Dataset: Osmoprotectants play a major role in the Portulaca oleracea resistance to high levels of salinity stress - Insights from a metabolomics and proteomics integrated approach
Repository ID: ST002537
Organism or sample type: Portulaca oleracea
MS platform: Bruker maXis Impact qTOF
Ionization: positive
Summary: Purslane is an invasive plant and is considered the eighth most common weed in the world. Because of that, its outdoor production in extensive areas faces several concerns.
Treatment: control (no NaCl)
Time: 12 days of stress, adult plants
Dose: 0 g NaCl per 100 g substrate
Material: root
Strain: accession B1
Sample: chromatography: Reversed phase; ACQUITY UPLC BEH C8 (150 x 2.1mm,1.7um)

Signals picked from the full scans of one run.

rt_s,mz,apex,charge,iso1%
4,976.2,1.8e3,-,-
5,577.5,2.2e3,-,-
5,801.7,2.2e3,-,-
5,575.4,2.2e3,-,-
5,829.7,2.1e3,-,-
5,531.4,2.1e3,-,-
5,305.2,1.9e3,-,-
5,385.2,1.8e3,-,-
5,815.7,1.8e3,-,-
5,381.3,1.8e3,-,-
5,405.3,1.7e3,-,-
5,349.2,1.4e3,-,-
5,211.1,1.4e3,-,-
5,384.2,1.4e3,-,-
5,285.2,1.3e3,-,-
5,487.4,2.3e3,-,-
5,494.6,2.2e3,-,-
5,399.2,2.1e3,-,-
5,239.2,2.0e3,-,-
5,309.2,2.0e3,-,-
5,291.2,2.0e3,-,-
5,619.4,1.7e3,-,-
5,181.1,1.6e3,-,-
5,625.4,1.6e3,-,-
5,237.1,1.7e3,-,-
5,122.1,1.3e3,-,-
6,378.9,2.3e3,-,-
6,942.3,1.5e3,-,-
6,907.5,2.2e3,-,-
6,424.9,1.7e3,-,-
6,193.1,1.3e3,-,-
6,884.5,2.2e3,-,-
6,241.1,1.7e3,-,-
6,332.9,1.7e3,-,-
8,175.0,2.0e3,-,-
10,220.0,1.7e3,-,-
12,236.0,1.4e3,-,-
14,119.1,1.9e3,-,-
14,177.0,2.0e3,-,-
16,103.1,2.0e3,-,-
19,220.0,1.4e3,-,-
21,160.0,1.8e3,-,-
29,218.0,1.9e3,-,-
29,177.0,1.8e3,-,-
30,160.0,1.5e3,-,-
34,119.1,1.9e3,-,-
40,119.1,1.7e3,-,-
42,218.0,2.0e3,-,-
42,236.0,1.4e3,-,-
44,111.1,2.1e3,-,-
44,639.9,2.0e3,-,-
44,402.9,1.7e3,-,-
44,287.0,1.6e3,-,-
44,221.0,2.1e3,-,-
44,245.0,2.0e3,-,-
44,400.9,2.0e3,-,-
44,175.1,1.7e3,-,-
44,123.0,1.7e3,-,-
44,96.5,1.6e3,-,-
44,169.1,1.3e3,-,-
44,638.9,2.3e3,-,-
44,85.0,2.1e3,-,-
44,290.0,2.1e3,-,-
44,107.0,2.0e3,-,-
44,292.0,1.9e3,-,-
44,273.0,1.9e3,-,-
44,301.1,1.9e3,-,-
44,96.0,1.9e3,-,-
44,244.0,1.8e3,-,-
44,172.1,1.8e3,-,-
44,204.1,1.7e3,-,-
44,441.0,1.4e3,-,-
45,106.0,1.9e3,-,-
45,173.1,1.2e3,-,-
45,143.0,2.2e3,-,-
45,86.5,2.0e3,-,-
45,102.6,1.9e3,-,-
45,101.0,1.9e3,-,-
45,159.0,1.7e3,-,-
45,413.9,1.4e3,-,-
45,133.0,1.3e3,-,-
45,83.5,1.8e3,-,-
48,320.9,2.1e3,-,-
49,81.0,2.0e3,-,-
49,512.8,2.0e3,-,-
49,342.9,1.6e3,-,-
49,678.7,1.2e3,-,-
50,458.8,2.1e3,-,-
50,662.7,1.6e3,-,-
50,542.7,2.2e3,-,-
50,444.8,2.0e3,-,-
52,175.1,1.8e3,-,-
52,221.0,1.9e3,-,-
52,197.0,1.2e3,-,-
53,159.0,1.2e3,-,-
54,381.1,2.0e3,-,-
54,295.0,1.7e3,-,-
54,304.2,2.0e3,-,-
55,109.0,1.2e3,-,-
56,343.1,1.9e3,-,-
56,416.9,1.9e3,-,-
56,279.0,2.0e3,-,-
57,253.1,1.6e3,-,-
57,120.1,1.8e3,-,-
58,119.1,1.5e3,-,-
58,102.1,2.0e3,-,-
58,328.1,1.9e3,-,-
60,306.0,2.1e3,-,-
60,109.0,1.4e3,-,-
60,292.0,1.7e3,-,-
61,203.0,2.0e3,-,-
64,264.0,1.7e3,-,-
64,262.0,2.0e3,-,-
66,325.1,1.4e3,-,-
66,288.1,1.9e3,-,-
67,149.0,1.9e3,-,-
68,242.1,1.9e3,-,-
68,142.0,1.4e3,-,-
68,119.1,1.4e3,-,-
69,291.1,2.3e3,-,-
70,272.1,1.9e3,-,-
71,277.1,1.8e3,-,-
71,441.1,1.5e3,-,-
72,505.2,2.0e3,-,-
72,99.0,1.7e3,-,-
72,388.2,1.6e3,-,-
72,533.2,1.1e3,-,-
72,523.2,2.0e3,-,-
72,276.0,1.9e3,-,-
72,271.1,1.6e3,-,-
72,707.2,1.7e3,-,-
73,362.1,1.9e3,-,-
73,381.1,2.2e3,-,-
74,397.0,1.8e3,-,-
75,142.0,1.7e3,-,-
78,441.1,1.4e3,-,-
80,739.2,1.5e3,-,-
80,576.1,1.6e3,-,-
81,362.1,1.3e3,-,-
81,783.2,1.3e3,-,-
81,97.0,2.1e3,-,-
82,136.1,1.9e3,-,-
83,203.0,1.1e3,-,-
85,89.0,1.9e3,-,-
88,157.0,2.3e3,-,-
90,225.1,1.5e3,-,-
94,343.1,1.7e3,-,-
96,203.0,1.0e3,-,-
100,149.0,1.9e3,-,-
102,527.2,2.0e3,-,-
102,522.2,1.9e3,-,-
102,325.1,1.9e3,-,-
104,225.1,1.6e3,-,-
107,119.1,1.6e3,-,-
113,102.1,1.3e3,-,-
114,203.0,1.5e3,-,-
119,203.0,1.3e3,-,-
124,119.1,1.6e3,-,-
126,203.0,1.7e3,-,-
126,142.0,2.0e3,-,-
126,159.0,1.1e3,-,-
128,119.1,1.9e3,-,-
129,203.0,1.3e3,-,-
133,203.0,1.2e3,-,-
138,203.0,1.3e3,-,-
138,225.1,1.6e3,-,-
151,159.0,1.3e3,-,-
153,407.0,2.3e3,-,-
154,139.0,1.8e3,-,-
154,439.0,1.7e3,-,-
154,394.0,2.3e3,-,-
154,231.0,1.5e3,-,-
154,157.0,1.9e3,-,-
157,149.0,1.6e3,-,-
157,119.1,2.1e3,-,-
163,119.1,1.7e3,-,-
165,431.0,1.5e3,-,-
166,169.0,2.2e3,-,-
168,243.0,1.6e3,-,-
169,159.0,1.4e3,-,-
177,142.0,2.0e3,-,-
179,119.1,1.7e3,-,-
186,119.1,1.8e3,-,-
187,203.0,1.4e3,-,-
188,180.1,2.1e3,-,-
191,119.1,2.0e3,-,-
194,342.2,1.3e3,-,-
196,203.0,1.4e3,-,-
197,149.0,1.9e3,-,-
207,119.1,1.6e3,-,-
208,149.0,1.7e3,-,-
209,203.0,1.6e3,-,-
215,203.0,1.3e3,-,-
216,119.1,1.4e3,-,-
221,159.0,1.6e3,-,-
222,225.1,1.2e3,-,-
222,142.0,1.6e3,-,-
223,119.1,1.3e3,-,-
225,203.0,1.3e3,-,-
233,164.1,1.9e3,-,-
233,166.1,2.3e3,-,-
239,119.1,1.7e3,-,-
241,159.0,1.3e3,-,-
244,142.0,1.7e3,-,-
245,149.0,1.8e3,-,-
256,159.0,1.6e3,-,-
256,119.1,1.7e3,-,-
259,149.0,1.6e3,-,-
265,203.0,1.4e3,-,-
268,149.0,1.9e3,-,-
277,119.1,1.7e3,-,-
288,102.1,1.5e3,-,-
289,142.0,1.7e3,-,-
289,102.1,1.5e3,-,-
290,344.1,1.9e3,-,-
291,119.1,1.6e3,-,-
296,149.0,1.9e3,-,-
297,102.1,2.1e3,-,-
300,119.1,1.6e3,-,-
305,203.0,1.4e3,-,-
313,152.1,2.0e3,-,-
315,102.1,1.5e3,-,-
316,195.1,1.5e3,-,-
317,102.1,1.5e3,-,-
318,119.1,1.6e3,-,-
320,149.0,1.7e3,-,-
325,195.1,2.3e3,-,-
325,203.0,1.5e3,-,-
325,178.1,1.5e3,-,-
326,119.1,1.3e3,-,-
332,119.1,1.3e3,-,-
336,119.1,1.5e3,-,-
342,102.1,1.4e3,-,-
344,252.2,2.0e3,-,-
345,142.0,1.2e3,-,-
347,119.1,1.6e3,-,-
350,316.1,1.3e3,-,-
353,348.1,2.2e3,-,-
354,227.1,2.1e3,-,-
354,142.0,1.1e3,-,-
355,225.1,1.7e3,-,-
355,222.1,1.9e3,-,-
356,166.1,1.7e3,-,-
357,182.1,2.1e3,-,-
358,119.1,1.9e3,-,-
359,103.1,2.2e3,-,-
361,149.0,1.9e3,-,-
364,181.1,1.7e3,-,-
364,208.1,1.8e3,-,-
365,202.0,2.2e3,-,-
365,365.1,1.6e3,-,-
365,202.0,1.9e3,-,-
366,218.0,1.7e3,-,-
370,494.2,1.8e3,-,-
371,149.0,1.4e3,-,-
372,326.2,2.1e3,-,-
375,225.1,1.6e3,-,-
376,87.0,1.6e3,-,-
382,225.1,1.7e3,-,-
382,87.0,1.6e3,-,-
385,622.2,2.0e3,-,-
386,225.1,1.5e3,-,-
389,149.0,1.7e3,-,-
389,331.2,1.6e3,-,-
389,687.2,1.9e3,-,-
389,168.1,2.1e3,-,-
391,145.0,1.3e3,-,-
392,225.1,2.0e3,-,-
392,87.0,1.5e3,-,-
392,179.1,1.4e3,-,-
393,650.3,2.3e3,-,-
393,1002.3,1.7e3,-,-
400,119.1,1.8e3,-,-
403,105.0,1.3e3,-,-
409,375.1,1.3e3,-,-
410,149.0,1.6e3,-,-
410,119.1,1.3e3,-,-
412,337.1,1.5e3,-,-
412,332.1,2.3e3,-,-
412,225.1,1.5e3,-,-
414,165.1,1.5e3,-,-
415,87.0,1.9e3,-,-
417,146.1,1.9e3,-,-
419,225.1,1.4e3,-,-
419,119.1,1.4e3,-,-
423,324.1,1.5e3,-,-
424,318.1,1.8e3,-,-
427,225.1,1.4e3,-,-
431,223.1,2.0e3,-,-
433,314.1,2.0e3,-,-
434,105.0,1.5e3,-,-
439,119.1,1.9e3,-,-
440,225.1,1.6e3,-,-
441,420.1,2.1e3,-,-
443,142.0,1.3e3,-,-
445,213.1,1.9e3,-,-
446,225.1,1.1e3,-,-
450,431.1,1.6e3,-,-
452,373.1,1.4e3,-,-
452,211.1,2.1e3,-,-
452,225.1,1.9e3,-,-
453,193.1,1.9e3,-,-
453,218.0,1.3e3,-,-
456,105.0,1.3e3,-,-
460,96.5,1.5e3,-,-
462,371.2,1.8e3,-,-
462,142.0,1.1e3,-,-
464,105.0,1.3e3,-,-
468,96.0,1.3e3,-,-
468,119.1,1.5e3,-,-
469,105.0,1.6e3,-,-
471,225.1,1.9e3,-,-
471,96.0,1.6e3,-,-
474,142.0,1.1e3,-,-
476,432.3,1.5e3,-,-
480,105.0,1.6e3,-,-
481,142.0,1.3e3,-,-
483,119.1,1.4e3,-,-
487,225.1,1.4e3,-,-
495,119.1,1.4e3,-,-
499,103.1,2.3e3,-,-
501,225.1,1.9e3,-,-
501,273.1,2.0e3,-,-
502,105.0,1.4e3,-,-
502,119.1,1.2e3,-,-
507,142.0,1.6e3,-,-
508,203.0,1.4e3,-,-
512,274.0,1.4e3,-,-
513,238.0,1.5e3,-,-
517,225.1,1.6e3,-,-
518,96.0,1.7e3,-,-
522,142.0,1.4e3,-,-
524,96.0,1.5e3,-,-
525,654.3,1.7e3,-,-
525,119.1,1.5e3,-,-
526,249.1,2.2e3,-,-
527,600.3,2.0e3,-,-
530,506.2,1.5e3,-,-
531,564.2,1.2e3,-,-
534,545.2,2.1e3,-,-
534,96.5,1.2e3,-,-
537,96.0,1.5e3,-,-
537,105.0,1.5e3,-,-
538,225.1,1.6e3,-,-
540,142.0,1.3e3,-,-
540,96.5,1.5e3,-,-
543,119.1,1.5e3,-,-
551,98.5,1.4e3,-,-
552,96.0,1.5e3,-,-
552,219.1,1.4e3,-,-
553,323.1,2.1e3,-,-
555,180.1,2.0e3,-,-
556,142.0,1.7e3,-,-
557,97.0,1.4e3,-,-
558,96.0,1.5e3,-,-
559,119.1,1.6e3,-,-
564,97.0,1.4e3,-,-
567,119.1,1.7e3,-,-
569,149.0,2.3e3,-,-
569,142.0,1.4e3,-,-
572,142.0,1.7e3,-,-
574,225.1,1.7e3,-,-
576,119.1,1.6e3,-,-
578,149.0,1.4e3,-,-
578,105.0,1.4e3,-,-
581,225.1,1.9e3,-,-
582,357.1,2.2e3,-,-
582,519.2,1.7e3,-,-
585,97.0,1.8e3,-,-
589,225.1,1.4e3,-,-
589,97.0,1.7e3,-,-
593,225.1,1.4e3,-,-
595,186.1,1.5e3,-,-
597,98.5,1.4e3,-,-
597,186.2,1.8e3,-,-
600,98.5,1.7e3,-,-
601,149.0,1.8e3,-,-
602,219.1,1.4e3,-,-
604,119.1,1.6e3,-,-
605,225.1,1.5e3,-,-
605,98.5,2.1e3,-,-
607,203.0,1.4e3,-,-
608,119.1,1.3e3,-,-
614,119.1,1.7e3,-,-
616,186.0,1.2e3,-,-
616,149.0,1.5e3,-,-
617,225.1,1.6e3,-,-
618,203.0,1.3e3,-,-
619,105.0,1.7e3,-,-
620,160.0,1.5e3,-,-
623,149.0,1.8e3,-,-
623,186.0,1.7e3,-,-
628,98.5,1.7e3,-,-
632,88.0,1.1e3,-,-
634,203.0,1.6e3,-,-
635,105.0,1.5e3,-,-
635,108.5,1.3e3,-,-
638,149.0,1.9e3,-,-
640,186.0,1.7e3,-,-
640,88.0,1.1e3,-,-
